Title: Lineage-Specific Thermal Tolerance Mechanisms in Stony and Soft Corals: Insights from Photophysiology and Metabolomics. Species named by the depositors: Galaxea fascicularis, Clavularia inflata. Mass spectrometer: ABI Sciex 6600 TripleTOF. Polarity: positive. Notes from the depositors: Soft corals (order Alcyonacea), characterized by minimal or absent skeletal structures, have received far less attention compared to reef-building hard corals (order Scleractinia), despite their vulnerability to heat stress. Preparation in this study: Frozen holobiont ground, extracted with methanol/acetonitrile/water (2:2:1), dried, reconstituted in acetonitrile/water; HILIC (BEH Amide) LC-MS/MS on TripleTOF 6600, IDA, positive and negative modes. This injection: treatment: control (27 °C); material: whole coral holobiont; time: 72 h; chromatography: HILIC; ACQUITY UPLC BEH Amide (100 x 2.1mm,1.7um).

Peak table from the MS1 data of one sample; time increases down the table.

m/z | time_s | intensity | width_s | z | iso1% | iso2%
531.217 | 34 | 4.2e6 | 3 | - | - | -
635.295 | 34 | 3.3e6 | 5 | - | - | -
251.179 | 35 | 1.5e7 | 3 | - | - | -
199.060 | 35 | 1.4e7 | 4 | - | - | -
582.407 | 35 | 1.4e7 | 4 | - | - | -
282.279 | 35 | 1.2e7 | 3 | - | - | -
428.243 | 35 | 1.1e7 | 4 | - | - | -
152.034 | 35 | 1.1e7 | 5 | - | - | -
171.065 | 35 | 9.7e6 | 3 | - | - | -
350.233 | 35 | 9.7e6 | 3 | - | - | -
169.101 | 35 | 8.0e6 | 5 | - | - | -
552.221 | 35 | 7.8e6 | 3 | - | - | -
517.291 | 35 | 7.8e6 | 3 | - | - | -
280.263 | 35 | 7.4e6 | 6 | - | - | -
225.164 | 35 | 7.4e6 | 8 | - | - | -
244.082 | 35 | 6.5e6 | 9 | - | - | -
155.086 | 35 | 6.2e6 | 3 | - | - | -
145.101 | 35 | 5.9e6 | 4 | - | - | -
183.117 | 35 | 5.8e6 | 3 | - | - | -
185.133 | 35 | 5.4e6 | 4 | - | - | -
524.188 | 35 | 4.4e6 | 6 | - | - | -
147.117 | 35 | 4.2e6 | 9 | - | - | -
350.135 | 35 | 4.2e6 | 3 | - | - | -
199.148 | 35 | 3.5e6 | 8 | - | - | -
213.076 | 35 | 1.5e7 | 5 | - | - | -
299.201 | 35 | 1.5e7 | 6 | - | - | -
514.167 | 35 | 1.5e7 | 3 | - | - | -
281.113 | 35 | 1.2e7 | 5 | - | - | -
482.177 | 35 | 1.0e7 | 8 | - | - | -
273.097 | 35 | 9.7e6 | 4 | - | - | -
198.040 | 35 | 9.3e6 | 7 | - | - | -
185.044 | 35 | 8.9e6 | 4 | - | - | -
86.024 | 35 | 8.5e6 | 7 | - | - | -
216.087 | 35 | 8.1e6 | 4 | - | - | -
159.117 | 35 | 8.0e6 | 4 | - | - | -
431.149 | 35 | 6.2e6 | 3 | - | - | -
230.102 | 35 | 5.4e6 | 5 | - | - | -
157.101 | 35 | 5.3e6 | 9 | - | - | -
253.195 | 35 | 5.2e6 | 5 | - | - | -
780.301 | 35 | 5.2e6 | 3 | - | - | -
